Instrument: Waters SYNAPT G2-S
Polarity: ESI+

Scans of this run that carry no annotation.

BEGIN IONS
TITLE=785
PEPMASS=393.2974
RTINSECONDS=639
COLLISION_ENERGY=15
393.297 100
391.367 10
390.956 9
388.769 13
383.285 11
363.381 11
360.953 18
358.882 9
352.059 14
351.153 11
336.221 10
333.209 11
330.085 9
322.827 15
315.688 9
309.368 11
304.040 13
301.940 10
290.204 9
284.745 15
281.172 14
281.084 11
280.147 16
270.853 12
242.230 9
230.782 15
224.820 12
220.988 23
196.841 9
193.815 15
190.960 14
175.882 11
155.946 11
154.834 17
129.077 10
113.102 13
END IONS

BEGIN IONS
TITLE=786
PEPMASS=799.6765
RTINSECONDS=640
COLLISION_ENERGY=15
799.676 100
756.597 3
753.661 8
728.807 5
714.061 2
614.231 3
598.723 3
577.531 3
577.515 2
575.489 3
573.795 2
573.482 4
559.464 3
556.539 2
552.508 3
550.487 4
546.195 3
543.367 3
529.416 4
524.454 5
523.469 2
522.454 3
521.457 3
517.414 4
517.349 2
516.450 5
503.358 3
486.438 3
421.262 2
393.190 3
386.224 3
327.291 2
324.150 2
309.317 3
264.269 2
217.194 3
END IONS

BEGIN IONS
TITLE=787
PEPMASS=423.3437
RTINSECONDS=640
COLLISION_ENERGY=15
423.349 51
423.342 65
409.927 31
407.967 29
386.804 69
295.151 100
283.043 31
256.297 31
253.137 42
239.011 31
222.055 31
191.141 56
135.006 31
124.077 58
END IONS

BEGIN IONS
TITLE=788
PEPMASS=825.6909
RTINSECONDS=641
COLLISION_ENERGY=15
825.688 100
812.902 8
791.638 4
740.804 4
734.599 6
733.837 4
713.652 7
697.142 8
678.641 4
654.531 7
599.493 3
576.690 8
571.470 4
570.458 3
563.498 4
551.469 6
547.464 12
546.448 4
545.441 3
545.237 3
544.443 6
544.431 3
537.434 4
529.353 3
523.476 3
522.457 8
521.453 3
493.392 4
469.437 6
465.377 3
437.108 9
431.229 5
409.201 7
226.279 4
158.965 5
133.103 4
END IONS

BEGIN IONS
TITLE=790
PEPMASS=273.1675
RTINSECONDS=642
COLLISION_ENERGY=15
273.170 57
273.164 77
244.122 19
239.745 21
228.115 21
223.270 19
218.149 21
215.925 24
212.979 31
205.212 22
190.094 18
189.984 19
189.122 23
186.021 100
181.088 21
178.142 49
177.067 21
177.009 40
175.061 19
174.075 19
173.106 27
170.909 26
169.871 18
161.071 24
158.072 25
150.943 20
148.071 27
145.918 19
132.100 33
129.045 47
127.114 22
121.027 21
118.919 29
116.066 33
109.094 27
103.890 19
END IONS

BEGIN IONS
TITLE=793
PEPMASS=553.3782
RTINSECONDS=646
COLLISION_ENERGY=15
553.382 100
549.452 18
518.948 27
480.352 39
447.218 24
441.904 34
352.801 39
255.231 28
237.106 15
232.955 15
227.200 15
207.025 30
191.066 29
191.031 20
180.151 25
110.105 42
106.882 22
END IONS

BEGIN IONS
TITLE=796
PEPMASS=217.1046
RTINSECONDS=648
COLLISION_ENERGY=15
217.104 79
200.114 34
192.155 51
188.087 49
174.066 32
168.050 32
162.139 42
160.103 40
155.088 49
153.865 47
146.100 100
135.106 36
135.080 35
132.071 59
119.075 47
119.063 49
END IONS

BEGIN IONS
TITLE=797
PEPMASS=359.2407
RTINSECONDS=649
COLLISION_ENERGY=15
359.241 100
328.966 4
326.965 4
325.959 4
268.293 4
243.078 5
105.036 4
END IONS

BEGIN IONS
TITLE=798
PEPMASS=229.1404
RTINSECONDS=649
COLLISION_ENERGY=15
229.140 96
212.071 33
202.097 23
202.028 26
200.815 42
200.766 17
196.766 54
191.082 16
189.140 42
189.116 42
187.062 21
186.121 16
185.185 21
185.108 21
185.085 23
174.127 26
172.092 24
148.087 100
145.074 51
143.089 37
132.073 29
122.092 21
121.089 26
121.077 41
118.066 21
107.061 38
103.983 20
END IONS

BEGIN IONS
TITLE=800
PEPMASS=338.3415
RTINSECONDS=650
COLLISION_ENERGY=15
338.338 90
334.655 39
331.898 100
329.408 45
321.307 43
311.848 64
311.673 49
310.146 33
306.017 51
304.310 90
303.311 34
302.237 49
298.834 28
298.367 31
296.329 31
258.084 28
248.742 70
244.828 48
244.200 64
229.891 37
229.060 28
221.038 33
201.029 31
183.032 60
170.829 48
157.869 60
157.841 42
150.125 42
149.135 30
139.978 30
135.117 39
130.928 28
122.107 39
111.041 28
109.101 61
107.088 67
END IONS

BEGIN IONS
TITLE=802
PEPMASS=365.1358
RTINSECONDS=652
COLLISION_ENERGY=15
365.137 100
326.965 14
256.219 15
236.948 19
226.136 24
184.892 30
173.107 15
161.132 25
END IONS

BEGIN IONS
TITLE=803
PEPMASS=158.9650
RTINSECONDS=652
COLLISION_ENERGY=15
147.082 56
146.097 40
145.083 60
144.056 55
143.069 70
131.061 42
122.076 100
118.042 42
117.057 44
116.063 40
115.054 67
END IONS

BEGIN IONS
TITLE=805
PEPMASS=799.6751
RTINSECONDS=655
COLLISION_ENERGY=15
799.675 100
786.690 3
744.431 4
734.151 3
732.127 4
698.473 3
642.089 3
640.705 3
619.040 3
618.844 3
618.473 4
605.554 3
603.543 3
597.629 3
563.110 3
557.450 6
547.588 3
543.445 3
526.374 4
524.452 3
524.094 3
521.454 4
503.267 3
496.591 4
440.008 4
420.817 3
415.844 3
369.359 3
338.263 5
335.324 4
328.221 3
318.025 4
272.739 4
246.971 3
226.277 5
103.103 4
END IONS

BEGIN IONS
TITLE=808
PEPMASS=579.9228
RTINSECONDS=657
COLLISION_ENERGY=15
578.406 35
533.975 22
503.434 23
503.357 22
402.981 22
381.166 34
371.239 66
346.267 34
337.142 29
184.888 100
158.963 23
END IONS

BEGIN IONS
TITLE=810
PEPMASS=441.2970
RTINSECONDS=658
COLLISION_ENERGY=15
441.297 100
412.443 42
404.221 14
403.989 12
403.879 15
400.189 14
381.697 14
364.378 18
351.279 29
340.789 27
337.313 22
317.995 46
317.911 22
303.918 12
302.715 12
298.876 18
296.692 14
293.999 14
289.765 12
255.249 13
251.070 12
239.771 16
238.985 12
217.104 19
216.078 19
198.250 16
196.063 13
192.008 17
188.846 33
182.913 15
164.948 22
164.827 14
152.191 39
144.942 15
135.087 17
133.911 17
END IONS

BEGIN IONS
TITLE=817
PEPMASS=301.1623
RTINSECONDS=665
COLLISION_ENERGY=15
289.953 62
268.026 56
261.240 44
259.093 85
258.159 56
255.152 41
240.134 44
232.113 94
212.240 68
204.174 100
202.156 74
163.071 44
162.100 71
159.092 53
134.096 65
111.066 54
END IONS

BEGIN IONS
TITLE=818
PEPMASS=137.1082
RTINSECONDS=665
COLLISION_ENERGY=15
137.109 91
137.105 100
109.012 66
END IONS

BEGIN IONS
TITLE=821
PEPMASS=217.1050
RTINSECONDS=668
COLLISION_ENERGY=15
217.107 91
202.160 38
178.133 41
178.080 31
176.119 40
175.101 29
174.076 26
164.109 55
163.092 26
159.094 24
150.078 57
144.077 74
137.106 28
133.088 38
132.082 26
128.063 100
106.075 26
END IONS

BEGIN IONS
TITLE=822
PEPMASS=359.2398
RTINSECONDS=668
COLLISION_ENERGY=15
359.240 100
326.971 4
324.986 7
303.192 8
298.917 6
292.862 4
260.153 6
227.185 5
202.090 6
184.868 8
182.098 21
178.009 13
171.047 6
END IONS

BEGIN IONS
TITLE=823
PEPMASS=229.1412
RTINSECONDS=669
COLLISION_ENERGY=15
212.141 59
199.097 85
191.003 64
189.110 87
174.128 39
174.103 46
174.090 46
173.094 49
172.089 100
150.086 59
149.094 72
149.071 44
148.088 62
146.107 79
145.078 49
131.085 59
129.069 46
128.053 74
122.082 95
END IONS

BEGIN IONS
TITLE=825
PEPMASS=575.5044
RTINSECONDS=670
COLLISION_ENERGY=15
575.499 100
544.860 20
511.296 19
506.361 17
495.255 16
480.199 16
477.865 18
477.083 19
476.450 26
475.770 25
475.422 26
472.028 18
470.126 23
437.489 18
430.802 18
425.522 21
424.409 21
412.662 19
410.488 24
383.705 18
366.211 20
356.363 26
341.003 20
340.713 16
340.399 26
337.714 22
334.375 21
333.124 21
321.089 18
260.767 16
252.866 16
227.182 18
184.889 31
168.015 23
152.075 19
101.121 20
END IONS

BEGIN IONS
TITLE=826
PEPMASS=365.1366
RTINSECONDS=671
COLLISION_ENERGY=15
365.136 100
344.973 11
334.220 13
328.203 23
327.967 24
324.989 14
286.182 13
267.287 19
238.125 18
209.898 53
201.168 16
184.891 13
158.099 16
147.024 18
145.103 12
111.082 12
107.087 16
END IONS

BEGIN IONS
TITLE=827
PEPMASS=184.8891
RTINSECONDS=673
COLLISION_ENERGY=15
180.830 85
172.089 62
172.076 100
169.074 91
158.088 82
157.062 76
155.063 44
148.081 47
147.093 47
144.079 76
128.063 76
END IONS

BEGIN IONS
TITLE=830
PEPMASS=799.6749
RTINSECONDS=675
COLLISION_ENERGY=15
799.678 100
789.957 3
787.114 3
775.251 4
759.094 3
739.959 3
739.221 3
714.898 4
700.891 3
683.953 3
655.743 4
620.629 3
615.766 3
611.470 3
602.265 3
579.675 4
577.519 6
575.463 3
574.482 5
572.495 3
571.460 3
558.465 3
549.482 3
519.366 5
485.440 6
480.898 3
445.838 3
395.850 3
389.295 3
384.952 6
329.947 3
274.923 3
213.877 4
177.143 3
171.145 3
103.916 5
END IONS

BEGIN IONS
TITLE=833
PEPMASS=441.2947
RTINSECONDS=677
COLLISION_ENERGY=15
441.298 41
441.291 66
399.211 56
384.954 68
381.134 32
344.973 42
339.865 28
323.134 49
315.152 40
243.174 51
239.145 46
237.086 65
213.165 33
184.110 100
END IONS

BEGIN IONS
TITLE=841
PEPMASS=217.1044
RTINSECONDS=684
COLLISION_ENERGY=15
217.104 46
204.080 87
166.963 62
162.104 100
161.131 97
149.104 46
123.092 54
117.071 38
114.095 56
108.056 79
END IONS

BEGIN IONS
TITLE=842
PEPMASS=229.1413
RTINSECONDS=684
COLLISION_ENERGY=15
229.143 83
214.093 37
212.143 44
212.066 29
201.048 31
193.986 40
191.094 67
188.104 29
184.108 35
174.127 100
173.082 37
172.086 37
163.126 100
158.081 44
157.100 58
148.088 57
148.084 15
146.099 83
145.076 46
142.050 31
139.054 38
133.080 28
130.067 38
124.084 27
END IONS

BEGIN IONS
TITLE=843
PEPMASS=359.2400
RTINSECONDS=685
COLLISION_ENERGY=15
359.238 100
345.111 6
341.018 3
333.080 4
329.969 4
327.977 3
326.959 4
306.145 5
306.108 7
299.755 6
296.909 4
287.748 3
251.042 3
233.103 4
210.070 3
207.064 4
203.163 3
158.963 4
130.065 4
END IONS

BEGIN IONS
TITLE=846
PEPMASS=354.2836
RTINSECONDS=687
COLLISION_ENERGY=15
329.259 62
316.067 38
313.952 51
289.790 62
288.150 69
281.052 51
258.218 38
230.138 38
204.103 51
200.147 100
198.134 41
191.020 49
181.068 59
119.834 97
103.075 41
END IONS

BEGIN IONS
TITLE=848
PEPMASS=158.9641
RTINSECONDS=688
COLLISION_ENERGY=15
147.077 40
146.098 43
146.082 68
145.091 100
145.077 98
116.928 47
END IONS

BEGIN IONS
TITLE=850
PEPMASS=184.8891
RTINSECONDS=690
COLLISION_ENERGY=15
179.155 50
178.894 39
172.916 100
171.098 50
167.102 52
164.827 33
160.153 26
160.021 26
158.821 35
157.092 87
150.840 30
131.071 39
130.065 43
122.862 48
120.858 67
120.083 28
117.841 41
114.987 35
END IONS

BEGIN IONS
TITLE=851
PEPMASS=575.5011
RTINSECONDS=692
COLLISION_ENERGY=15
575.509 100
559.610 17
559.357 11
517.299 23
509.385 40
421.330 17
371.252 17
371.207 14
355.065 11
313.276 29
265.255 12
247.168 12
147.064 14
135.118 17
134.103 17
109.101 13
107.085 12
END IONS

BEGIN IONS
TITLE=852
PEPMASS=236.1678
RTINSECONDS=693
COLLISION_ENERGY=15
218.187 46
213.139 56
208.112 46
208.076 37
199.115 44
176.107 27
176.088 100
167.117 46
158.999 56
148.071 32
137.085 33
122.080 54
102.090 32
END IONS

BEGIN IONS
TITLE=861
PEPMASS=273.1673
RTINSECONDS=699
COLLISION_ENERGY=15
273.167 100
258.132 25
204.102 23
196.770 35
196.111 38
181.087 35
172.049 28
152.065 43
151.129 78
147.095 35
136.106 33
END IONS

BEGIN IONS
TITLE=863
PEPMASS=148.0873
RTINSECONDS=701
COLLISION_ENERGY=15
146.096 43
136.077 100
134.086 41
109.076 65
107.075 81
END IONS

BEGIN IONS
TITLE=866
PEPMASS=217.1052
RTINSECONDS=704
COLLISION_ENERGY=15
217.104 100
202.079 33
191.161 23
187.124 53
186.127 28
163.096 25
160.086 42
152.058 43
149.086 50
135.100 38
129.047 70
122.062 33
118.971 38
117.058 32
109.078 40
END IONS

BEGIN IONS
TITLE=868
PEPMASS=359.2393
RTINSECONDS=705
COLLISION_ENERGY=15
359.240 100
343.171 4
341.018 3
327.956 4
326.961 3
316.177 5
313.198 5
281.341 3
276.098 5
258.125 3
257.148 9
255.157 4
240.273 3
146.079 6
135.104 7
129.017 3
105.036 6
END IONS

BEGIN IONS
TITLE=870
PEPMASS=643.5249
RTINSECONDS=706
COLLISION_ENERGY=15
643.530 100
643.519 83
573.202 30
556.090 44
544.383 31
541.424 40
536.114 51
522.765 29
519.591 41
517.334 27
507.512 49
504.287 36
473.686 37
412.392 29
398.304 38
376.379 35
372.279 29
359.697 26
326.082 43
321.086 33
318.877 41
305.043 64
286.007 63
279.890 38
279.328 43
278.286 42
268.324 33
260.037 35
254.798 26
245.877 27
244.274 26
238.816 26
217.850 44
208.203 29
205.784 41
191.164 62
END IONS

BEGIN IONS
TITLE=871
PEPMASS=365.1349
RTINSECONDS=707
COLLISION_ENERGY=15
365.133 94
344.980 33
326.963 100
325.988 54
324.986 52
324.325 29
311.947 22
296.927 51
296.918 20
262.132 32
259.243 28
253.144 24
252.232 55
252.129 36
245.127 33
232.894 28
189.164 30
146.104 41
143.088 20
132.003 23
107.086 22
END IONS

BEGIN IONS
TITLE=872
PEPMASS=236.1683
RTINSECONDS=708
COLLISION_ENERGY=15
176.120 51
176.074 100
160.110 36
144.079 54
140.050 59
137.095 77
END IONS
